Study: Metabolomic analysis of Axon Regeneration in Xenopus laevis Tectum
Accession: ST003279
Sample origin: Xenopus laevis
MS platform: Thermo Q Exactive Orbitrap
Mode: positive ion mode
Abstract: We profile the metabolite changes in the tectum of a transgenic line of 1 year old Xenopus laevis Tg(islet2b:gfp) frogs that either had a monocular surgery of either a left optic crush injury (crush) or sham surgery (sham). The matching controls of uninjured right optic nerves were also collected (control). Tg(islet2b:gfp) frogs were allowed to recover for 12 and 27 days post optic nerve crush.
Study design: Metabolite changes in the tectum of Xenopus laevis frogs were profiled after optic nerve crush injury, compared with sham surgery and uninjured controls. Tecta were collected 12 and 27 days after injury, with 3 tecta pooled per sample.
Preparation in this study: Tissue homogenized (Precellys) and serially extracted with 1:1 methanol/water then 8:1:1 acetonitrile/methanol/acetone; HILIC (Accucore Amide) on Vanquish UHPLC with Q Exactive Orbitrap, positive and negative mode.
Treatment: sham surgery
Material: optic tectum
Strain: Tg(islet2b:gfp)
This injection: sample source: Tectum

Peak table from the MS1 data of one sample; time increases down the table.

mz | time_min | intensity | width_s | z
153.138 | 4.06 | 1.2e5 | 43 | -
432.279 | 4.08 | 1.9e5 | 18 | -
127.086 | 4.08 | 1.6e5 | 55 | -
412.208 | 4.08 | 1.6e5 | 19 | -
135.015 | 4.08 | 1.3e5 | 26 | -
664.461 | 4.08 | 1.2e5 | 27 | -
166.122 | 4.08 | 1.2e5 | 20 | -
198.112 | 4.08 | 1.1e5 | 14 | -
476.305 | 4.08 | 1.1e5 | 13 | -
797.495 | 4.08 | 9.8e4 | 23 | -
167.117 | 4.08 | 9.8e4 | 21 | -
167.154 | 4.09 | 5.3e5 | 4 | -
115.123 | 4.09 | 1.8e5 | 62 | -
99.092 | 4.09 | 1.5e5 | 39 | -
246.206 | 4.11 | 1.0e6 | 21 | 1
146.117 | 4.11 | 6.5e5 | 27 | -
141.102 | 4.11 | 4.7e5 | 45 | -
488.356 | 4.11 | 1.5e5 | 53 | -
708.487 | 4.11 | 1.3e5 | 14 | -
97.076 | 4.13 | 1.1e6 | 48 | -
86.097 | 4.13 | 1.1e6 | 16 | -
308.242 | 4.13 | 3.0e5 | 87 | -
344.227 | 4.13 | 2.0e5 | 50 | -
388.253 | 4.13 | 1.9e5 | 14 | -
352.181 | 4.13 | 1.5e5 | 17 | -
112.095 | 4.13 | 1.3e5 | 27 | -
178.122 | 4.13 | 9.8e4 | 59 | -
87.056 | 4.15 | 2.0e5 | 50 | -
296.209 | 4.22 | 3.9e5 | 16 | -
818.636 | 4.22 | 1.6e5 | 16 | -
790.604 | 4.22 | 1.6e5 | 15 | -
298.206 | 4.22 | 1.3e5 | 12 | -
322.240 | 4.22 | 1.1e5 | 24 | -
84.081 | 4.27 | 2.3e5 | 113 | -
115.087 | 4.27 | 1.7e5 | 41 | -
168.123 | 4.27 | 1.5e5 | 80 | -
160.133 | 4.29 | 1.9e5 | 32 | -
199.001 | 4.30 | 2.0e5 | 49 | -
212.152 | 4.32 | 1.5e5 | 18 | -
176.139 | 4.32 | 1.2e5 | 4 | -
218.186 | 4.32 | 1.0e5 | 21 | -
337.145 | 4.34 | 1.1e6 | 25 | 1
100.087 | 4.34 | 9.9e5 | 35 | 1
155.087 | 4.34 | 9.5e5 | 22 | -
129.102 | 4.34 | 8.8e5 | 48 | -
117.113 | 4.34 | 7.8e5 | 21 | -
254.159 | 4.34 | 7.7e5 | 20 | 1
168.113 | 4.34 | 4.5e5 | 43 | -
131.081 | 4.34 | 4.3e5 | 27 | -
521.333 | 4.34 | 3.3e5 | 13 | -
168.126 | 4.34 | 2.5e5 | 30 | -
427.244 | 4.34 | 2.1e5 | 13 | -
210.128 | 4.34 | 2.0e5 | 10 | -
153.102 | 4.34 | 1.8e5 | 32 | -
254.140 | 4.34 | 1.5e5 | 14 | -
130.122 | 4.34 | 1.5e5 | 27 | -
236.129 | 4.34 | 1.4e5 | 14 | -
154.093 | 4.34 | 1.4e5 | 15 | -
224.175 | 4.34 | 1.3e5 | 24 | -
210.138 | 4.34 | 1.3e5 | 8 | -
246.169 | 4.34 | 1.0e5 | 17 | -
123.092 | 4.34 | 9.7e4 | 37 | -
164.091 | 4.37 | 1.3e5 | 59 | -
232.115 | 4.41 | 2.3e5 | 26 | -
165.050 | 4.41 | 1.3e5 | 19 | -
190.107 | 4.41 | 1.1e5 | 51 | -
211.130 | 4.41 | 1.0e5 | 19 | -
134.081 | 4.43 | 3.9e5 | 32 | -
206.102 | 4.43 | 1.9e5 | 18 | -
108.081 | 4.43 | 1.0e5 | 77 | -
208.117 | 4.44 | 4.8e5 | 14 | -
139.086 | 4.44 | 2.8e5 | 22 | -
227.033 | 4.44 | 9.9e4 | 21 | -
196.003 | 4.46 | 7.0e5 | 22 | 1
485.357 | 4.46 | 2.6e5 | 20 | 1
237.030 | 4.46 | 1.9e5 | 23 | -
225.071 | 4.46 | 1.5e5 | 19 | -
243.182 | 4.46 | 1.5e5 | 13 | -
523.331 | 4.46 | 1.3e5 | 12 | -
278.066 | 4.48 | 4.0e5 | 10 | 2
300.277 | 4.48 | 1.3e5 | 12 | -
101.071 | 4.51 | 4.2e5 | 119 | -
192.122 | 4.51 | 1.1e5 | 42 | -
208.117 | 4.53 | 6.4e5 | 15 | 1
178.107 | 4.53 | 2.9e5 | 20 | -
160.096 | 4.53 | 2.0e5 | 24 | -
206.102 | 4.53 | 2.0e5 | 4 | -
176.091 | 4.53 | 1.4e5 | 20 | -
238.128 | 4.53 | 1.3e5 | 24 | -
114.091 | 4.53 | 1.1e5 | 91 | -
256.024 | 4.55 | 9.8e4 | 20 | -
241.049 | 4.60 | 9.7e5 | 28 | 1
79.990 | 4.60 | 6.7e5 | 23 | -
205.097 | 4.60 | 5.2e5 | 12 | -
134.117 | 4.60 | 4.7e5 | 17 | -
181.028 | 4.60 | 4.2e5 | 22 | -
222.054 | 4.60 | 3.8e5 | 25 | -
182.190 | 4.60 | 3.1e5 | 17 | -
157.097 | 4.60 | 2.9e5 | 24 | -
240.180 | 4.60 | 2.9e5 | 18 | -
85.076 | 4.60 | 2.7e5 | 37 | -
196.144 | 4.60 | 2.6e5 | 12 | -
167.154 | 4.60 | 2.4e5 | 6 | -
124.076 | 4.60 | 2.1e5 | 13 | -
302.195 | 4.60 | 2.0e5 | 10 | -
296.242 | 4.60 | 1.9e5 | 19 | -
169.133 | 4.60 | 1.6e5 | 34 | -
109.076 | 4.60 | 1.4e5 | 41 | -
260.043 | 4.60 | 1.4e5 | 27 | -
212.985 | 4.60 | 1.2e5 | 24 | -
125.071 | 4.60 | 1.1e5 | 30 | -
210.138 | 4.60 | 1.0e5 | 15 | -
522.338 | 4.60 | 1.0e5 | 22 | -
171.112 | 4.60 | 1.0e5 | 28 | -
323.224 | 4.62 | 8.8e5 | 9 | -
210.169 | 4.62 | 1.4e5 | 74 | -
83.056 | 4.65 | 2.6e5 | 10 | -
132.080 | 4.65 | 1.2e5 | 92 | -
200.022 | 4.67 | 2.0e5 | 21 | -
120.081 | 4.69 | 1.2e5 | 15 | -
324.227 | 4.69 | 1.1e5 | 9 | -
77.071 | 4.70 | 1.7e5 | 120 | -
104.105 | 4.72 | 5.4e5 | 6 | -
104.088 | 4.72 | 1.8e5 | 12 | -
104.095 | 4.72 | 1.3e5 | 9 | -
103.058 | 4.74 | 2.3e5 | 49 | -
124.097 | 4.74 | 2.2e5 | 93 | -
143.081 | 4.74 | 2.0e5 | 23 | -
200.022 | 4.77 | 1.4e5 | 10 | -
333.333 | 4.79 | 1.0e5 | 6 | -
734.567 | 4.79 | 9.8e4 | 6 | -
243.183 | 4.81 | 7.3e5 | 5 | -
207.206 | 4.81 | 6.4e5 | 5 | 1
148.113 | 4.81 | 4.1e5 | 6 | -
97.076 | 4.81 | 3.9e5 | 18 | -
196.205 | 4.81 | 3.3e5 | 9 | -
253.211 | 4.81 | 2.9e5 | 4 | -
245.180 | 4.81 | 2.9e5 | 4 | -
148.133 | 4.81 | 2.9e5 | 6 | -
207.112 | 4.81 | 2.0e5 | 4 | -
336.273 | 4.81 | 2.0e5 | 4 | -
167.154 | 4.81 | 1.9e5 | 5 | -
318.291 | 4.81 | 1.9e5 | 5 | -
147.117 | 4.81 | 1.5e5 | 5 | -
360.361 | 4.81 | 1.1e5 | 5 | -
88.076 | 4.83 | 1.1e6 | 5 | -
82.048 | 4.83 | 5.0e5 | 12 | -
83.068 | 4.83 | 1.1e5 | 10 | -
222.169 | 4.84 | 6.2e5 | 88 | 1
136.112 | 4.84 | 2.6e5 | 15 | -
138.066 | 4.86 | 1.1e6 | 13 | -
90.092 | 4.86 | 8.4e5 | 50 | -
104.089 | 4.86 | 1.3e5 | 6 | -
104.109 | 4.88 | 9.7e5 | 10 | -
104.118 | 4.88 | 4.9e5 | 6 | -
104.096 | 4.88 | 4.0e5 | 9 | -
120.102 | 4.88 | 2.1e5 | 29 | -
104.136 | 4.88 | 2.1e5 | 4 | -
104.127 | 4.88 | 2.0e5 | 4 | -
104.089 | 4.88 | 1.6e5 | 3 | -
130.097 | 4.90 | 1.4e5 | 12 | -
173.128 | 4.90 | 1.1e5 | 10 | -
622.405 | 4.90 | 1.1e5 | 7 | -
84.058 | 4.91 | 5.0e5 | 5 | -
101.071 | 4.93 | 3.2e5 | 17 | -
122.096 | 4.95 | 3.8e5 | 92 | 1
105.104 | 4.98 | 8.9e5 | 4 | -
100.087 | 4.98 | 3.0e5 | 5 | -
179.148 | 4.98 | 2.9e5 | 9 | -
104.118 | 5.05 | 1.5e5 | 5 | -
81.988 | 5.12 | 3.4e5 | 3 | -
104.111 | 5.12 | 2.8e5 | 4 | -
265.111 | 5.12 | 1.5e5 | 6 | -
121.016 | 5.18 | 9.7e5 | 4 | -
100.087 | 5.18 | 4.2e5 | 5 | -
115.123 | 5.18 | 2.0e5 | 5 | -
103.087 | 5.18 | 9.7e4 | 4 | -
132.003 | 5.19 | 1.2e6 | 4 | -
179.148 | 5.19 | 5.3e5 | 8 | -
121.974 | 5.19 | 2.8e5 | 4 | -
146.018 | 5.19 | 2.6e5 | 6 | -
141.138 | 5.19 | 2.0e5 | 6 | -
129.102 | 5.19 | 1.9e5 | 4 | -
271.130 | 5.19 | 1.7e5 | 4 | -
85.076 | 5.19 | 1.5e5 | 5 | -
223.112 | 5.19 | 1.5e5 | 7 | -
147.977 | 5.19 | 1.4e5 | 6 | -
253.211 | 5.19 | 1.2e5 | 4 | -
164.128 | 5.19 | 1.2e5 | 5 | -
173.029 | 5.19 | 1.1e5 | 8 | -
90.092 | 5.21 | 1.2e6 | 4 | -
125.107 | 5.21 | 1.1e6 | 4 | 1
203.223 | 5.21 | 1.1e6 | 4 | 1
158.964 | 5.21 | 1.1e6 | 4 | -
202.180 | 5.21 | 1.1e6 | 4 | 1
256.299 | 5.21 | 1.0e6 | 4 | 1
130.159 | 5.21 | 1.0e6 | 4 | -
196.206 | 5.21 | 9.4e5 | 4 | 1
97.076 | 5.21 | 9.0e5 | 4 | -
304.299 | 5.21 | 8.9e5 | 4 | 1
